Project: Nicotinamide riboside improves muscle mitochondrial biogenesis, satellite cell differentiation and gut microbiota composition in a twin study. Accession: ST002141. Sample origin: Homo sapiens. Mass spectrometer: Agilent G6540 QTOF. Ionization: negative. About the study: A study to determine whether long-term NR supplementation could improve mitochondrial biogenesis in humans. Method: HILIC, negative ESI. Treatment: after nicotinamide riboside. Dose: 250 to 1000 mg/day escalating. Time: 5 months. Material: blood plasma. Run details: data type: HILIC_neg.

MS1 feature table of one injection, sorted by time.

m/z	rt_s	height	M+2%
495.000	6	9.6e2	-
370.996	7	1.3e3	-
420.995	7	1.3e3	-
378.993	7	1.1e3	-
230.987	7	9.7e2	-
352.992	7	8.9e2	-
476.994	7	1.1e3	-
310.993	7	8.2e2	-
247.000	7	8.1e2	-
486.995	8	1.3e3	-
703.006	8	9.3e2	-
760.996	8	8.7e2	-
290.995	8	1.0e3	-
845.004	8	9.9e2	-
176.998	9	9.1e2	-
559.005	9	8.5e2	-
825.014	9	8.1e2	-
428.990	10	1.2e3	-
733.011	10	9.7e2	-
913.005	10	8.5e2	-
684.996	10	8.4e2	-
386.996	11	1.2e3	-
250.994	11	1.2e3	-
702.994	11	1.1e3	-
334.992	11	1.1e3	-
228.990	11	9.7e2	-
576.993	11	9.5e2	-
635.005	11	9.4e2	-
614.994	11	9.2e2	-
414.991	11	8.6e2	-
1061.013	11	8.2e2	-
448.991	11	1.2e3	-
592.994	12	1.1e3	-
306.997	12	1.0e3	-
667.005	12	9.8e2	-
658.996	12	9.2e2	-
284.995	12	8.6e2	-
567.001	13	1.2e3	-
290.988	13	1.1e3	-
600.999	13	1.2e3	-
302.989	13	1.0e3	-
734.999	13	9.4e2	-
726.994	14	1.1e3	-
492.992	14	1.0e3	-
534.997	15	1.2e3	-
689.003	15	1.1e3	-
713.013	15	1.1e3	-
694.991	15	9.5e2	-
810.993	15	9.4e2	-
947.005	15	8.1e2	-
450.990	15	1.3e3	-
630.993	15	1.1e3	-
426.989	16	1.3e3	-
575.001	16	1.0e3	-
334.990	16	9.9e2	-
354.994	16	9.5e2	-
256.985	17	1.2e3	-
448.997	17	1.1e3	-
383.000	17	9.9e2	-
480.997	17	9.6e2	-
983.011	17	8.6e2	-
841.009	17	8.6e2	-
223.000	17	8.1e2	-
524.994	18	1.1e3	-
476.991	18	9.9e2	-
940.999	18	8.3e2	-
304.993	18	8.2e2	-
436.994	18	1.3e3	-
558.994	18	1.1e3	-
525.001	18	1.1e3	-
394.998	18	1.0e3	-
508.990	18	8.4e2	-
612.994	19	1.1e3	-
695.006	19	9.5e2	-
847.006	19	9.1e2	-
591.004	19	8.4e2	-
809.009	19	9.1e2	-
788.997	19	9.0e2	-
234.984	19	8.2e2	-
704.999	20	1.2e3	-
250.994	20	1.2e3	-
352.992	20	1.0e3	-
284.999	20	9.9e2	-
672.997	20	9.7e2	-
487.002	21	1.2e3	-
803.002	21	9.7e2	-
494.994	21	1.2e3	-
460.998	21	1.1e3	-
430.999	21	1.0e3	-
446.999	21	9.4e2	-
437.001	21	9.3e2	-
380.996	22	1.1e3	-
636.997	22	1.0e3	-
266.991	22	8.1e2	-
1461.284	24	9.8e2	-
666.997	25	1.0e3	-
542.996	26	1.3e3	-
629.005	26	1.2e3	-
863.005	26	1.1e3	-
817.001	26	1.0e3	-
825.005	26	9.7e2	-
329.001	26	8.9e2	-
857.006	26	8.8e2	-
735.011	27	1.2e3	-
709.000	27	1.2e3	-
282.995	27	1.1e3	-
791.011	27	1.1e3	-
703.003	27	1.1e3	-
793.008	27	1.1e3	-
781.004	27	1.1e3	-
847.006	27	1.1e3	-
785.002	27	1.0e3	-
901.008	27	9.9e2	-
887.007	27	9.9e2	-
296.993	27	9.6e2	-
877.008	27	8.7e2	-
190.994	27	8.1e2	-
627.003	27	1.3e3	-
526.995	27	1.3e3	-
608.999	27	1.3e3	-
805.004	27	1.2e3	-
801.006	27	1.2e3	-
675.003	27	1.2e3	-
574.995	27	1.2e3	-
775.004	27	1.2e3	-
861.008	27	1.2e3	-
639.006	27	1.2e3	-
843.003	27	1.1e3	-
204.993	27	1.1e3	-
937.006	27	1.1e3	-
821.009	27	1.0e3	-
849.008	27	9.4e2	-
917.008	27	8.8e2	-
224.997	27	8.7e2	-
270.992	27	8.7e2	-
891.005	27	8.2e2	-
929.014	27	8.1e2	-
442.994	28	1.3e3	-
388.992	28	1.3e3	-
803.007	28	1.2e3	-
791.004	28	1.2e3	-
707.010	28	1.2e3	-
272.997	28	1.2e3	-
405.001	28	1.2e3	-
751.004	28	1.2e3	-
775.016	28	1.2e3	-
815.006	28	1.1e3	-
851.006	28	1.1e3	-
841.009	28	1.0e3	-
831.006	28	1.0e3	-
779.006	28	1.0e3	-
909.011	28	1.0e3	-
947.009	28	9.9e2	-
927.010	28	9.8e2	-
915.005	28	9.7e2	-
853.011	28	9.7e2	-
208.984	28	9.6e2	-
310.993	28	9.6e2	-
833.019	28	9.2e2	-
975.012	28	9.1e2	-
907.008	28	8.9e2	-
837.000	28	8.9e2	-
933.010	28	8.6e2	-
216.992	28	8.3e2	-
925.011	28	8.2e2	-
921.014	28	8.1e2	-
777.008	29	1.2e3	-
789.009	29	1.2e3	-
711.007	29	1.2e3	-
242.989	29	1.2e3	-
795.004	29	1.1e3	-
773.005	29	1.1e3	-
705.003	29	1.1e3	-
943.011	29	1.1e3	-
977.010	29	1.0e3	-
823.009	29	1.0e3	-
897.005	29	9.7e2	-
969.006	29	9.6e2	-
855.010	29	9.5e2	-
915.020	29	9.3e2	-
859.005	29	9.3e2	-
961.010	29	8.2e2	-
1001.015	29	8.1e2	-
999.011	29	8.0e2	-
771.007	29	1.2e3	-
673.002	29	1.2e3	-
749.004	29	1.2e3	-
817.012	29	1.2e3	-
661.002	29	1.2e3	-
869.006	29	1.1e3	-
739.000	29	1.1e3	-
945.009	29	1.1e3	-
871.008	29	1.0e3	-
809.006	29	9.8e2	-
923.006	29	9.3e2	-
995.009	29	8.5e2	-
635.004	30	1.3e3	-
717.003	30	1.2e3	-
979.010	30	8.4e2	-
729.006	30	1.3e3	-
843.010	30	1.1e3	-
856.999	30	1.1e3	-
707.000	30	1.0e3	-
903.009	30	9.8e2	-
891.008	30	9.6e2	-
829.003	30	9.6e2	-
328.991	30	9.0e2	-
731.003	31	1.3e3	-
348.994	31	1.2e3	-
462.991	31	1.1e3	-
833.006	31	1.0e3	-
352.990	31	9.7e2	-
897.013	32	8.4e2	-
332.996	32	1.1e3	-
879.007	32	9.9e2	-
955.010	32	9.1e2	-
492.998	33	1.2e3	-
569.007	33	1.2e3	-
610.992	33	9.8e2	-
845.010	33	9.4e2	-
797.002	34	1.1e3	-
642.994	34	1.0e3	-
842.156	34	8.0e2	-
372.993	35	1.2e3	-
690.997	35	1.1e3	-
346.992	35	1.0e3	-
837.009	35	9.7e2	-
280.987	35	9.6e2	-
415.000	35	1.2e3	-
889.009	35	8.1e2	-
753.003	36	8.1e2	-
542.993	37	8.1e2	-
761.005	37	1.0e3	-
751.006	38	1.0e3	-
683.000	38	9.8e2	-
432.993	38	1.2e3	-
582.995	38	1.2e3	-
749.001	38	9.9e2	-
725.003	38	9.8e2	-
881.004	38	9.0e2	-
282.999	38	8.6e2	-
266.990	39	1.1e3	-
797.012	39	1.0e3	-
681.006	39	1.0e3	-
683.009	39	9.3e2	-
176.998	39	8.4e2	-
648.996	40	1.2e3	-
524.996	40	1.2e3	-
366.992	40	1.2e3	-
707.007	40	1.2e3	-
436.993	40	1.2e3	-
645.007	40	1.2e3	-
643.001	40	1.1e3	-
663.002	40	1.1e3	-
594.996	40	1.1e3	-
769.005	40	1.1e3	-
693.001	40	1.1e3	-
305.002	40	1.1e3	-
827.006	40	9.6e2	-
853.010	40	8.6e2	-
855.008	40	8.1e2	-
354.993	40	1.3e3	-
320.998	40	1.3e3	-
587.003	40	1.2e3	-
403.000	40	1.2e3	-
625.007	40	1.2e3	-
575.004	40	1.2e3	-
412.997	40	1.2e3	-
664.997	40	1.1e3	-
607.001	40	1.1e3	-
709.003	40	1.1e3	-
825.003	40	1.0e3	-
224.996	40	9.7e2	-
281.004	40	9.5e2	-
783.011	40	9.0e2	-
254.990	40	9.0e2	-
775.007	40	8.9e2	-
349.009	40	8.9e2	-
795.006	40	8.8e2	-
771.010	40	8.6e2	-
530.999	41	1.3e3	-
412.993	41	1.2e3	-
284.997	41	1.2e3	-
595.006	41	1.2e3	-
131.071	41	1.2e3	-
399.000	41	1.1e3	-
583.002	41	1.1e3	-
476.991	41	1.2e3	-
330.994	41	1.2e3	-
488.999	41	1.1e3	-
381.001	41	1.1e3	-
893.012	41	1.1e3	-
845.007	41	9.7e2	-
238.997	41	9.6e2	-
1011.009	41	9.0e2	-
550.998	42	1.2e3	-
750.533	42	1.2e3	-
414.997	42	1.2e3	-
312.991	42	1.2e3	-
431.001	42	1.1e3	-
304.994	42	1.0e3	-
755.003	42	9.9e2	-
460.993	42	9.9e2	-
815.013	42	9.4e2	-
739.009	42	8.0e2	-
329.000	42	8.0e2	-
683.002	43	1.2e3	-
342.989	43	1.2e3	-
561.004	43	1.1e3	-
821.001	43	1.1e3	-
813.005	43	9.0e2	-
689.011	43	8.8e2	-
766.536	43	1.3e3	-
300.997	43	1.3e3	-
250.998	43	1.2e3	-
792.536	43	8.2e2	-
870.548	44	1.3e3	-
256.987	44	1.2e3	-
552.998	44	1.2e3	-
641.004	44	1.1e3	-
863.005	44	8.2e2	-
590.999	44	1.1e3	-
619.002	44	1.1e3	-
691.004	44	1.0e3	-
410.992	44	9.5e2	-
781.010	44	8.9e2	-
310.994	44	8.8e2	-
917.016	44	8.1e2	-
815.006	45	1.1e3	-
404.992	45	9.6e2	-
352.994	46	1.1e3	-
380.996	46	1.0e3	-
593.006	46	9.7e2	-
638.999	46	9.3e2	-
644.997	46	9.0e2	-
240.991	46	8.9e2	-
877.006	46	8.1e2	-
479.001	47	1.2e3	-
540.997	47	1.2e3	-
298.995	47	1.1e3	-
306.993	47	1.1e3	-
316.992	47	1.0e3	-
787.007	47	9.5e2	-
290.987	47	9.2e2	-
623.004	47	9.0e2	-
558.997	48	1.2e3	-
535.003	48	1.0e3	-
348.993	49	1.1e3	-
405.000	49	1.0e3	-
606.998	49	1.0e3	-
461.000	49	9.6e2	-
929.009	49	8.9e2	-
825.012	49	8.8e2	-
821.004	49	8.7e2	-
811.012	49	9.6e2	-
524.994	49	9.2e2	-
861.006	49	8.8e2	-
855.015	49	8.1e2	-
488.992	50	1.2e3	-
278.989	50	1.1e3	-
546.995	50	1.1e3	-
416.994	50	1.1e3	-
487.004	50	1.0e3	-
771.006	50	8.7e2	-
527.003	51	8.1e2	-
885.004	51	8.1e2	-
450.989	51	1.2e3	-
544.997	51	9.2e2	-
824.999	51	8.5e2	-
1033.993	51	8.3e2	-
468.999	52	1.3e3	-
394.990	52	1.0e3	-
302.989	52	1.2e3	-
486.995	52	1.1e3	-
316.989	52	8.5e2	-
465.003	53	1.2e3	-
316.994	53	8.1e2	-
520.995	54	1.3e3	-
667.001	54	9.0e2	-
417.001	54	8.1e2	-
663.000	54	9.2e2	-
471.000	54	8.5e2	-
753.008	54	8.1e2	-
518.996	55	1.1e3	-
336.994	55	9.6e2	-
577.003	55	1.0e3	-
515.001	55	9.3e2	-
755.005	55	9.2e2	-
541.000	56	1.0e3	-
737.535	56	9.4e2	-
736.998	56	8.3e2	-
815.551	57	1.2e3	-
629.001	57	1.2e3	-
340.996	57	1.1e3	-
344.986	57	1.3e3	-
514.993	57	1.2e3	-
574.996	57	9.8e2	-
746.551	57	9.8e2	-
788.997	58	8.1e2	-
348.999	59	1.1e3	-
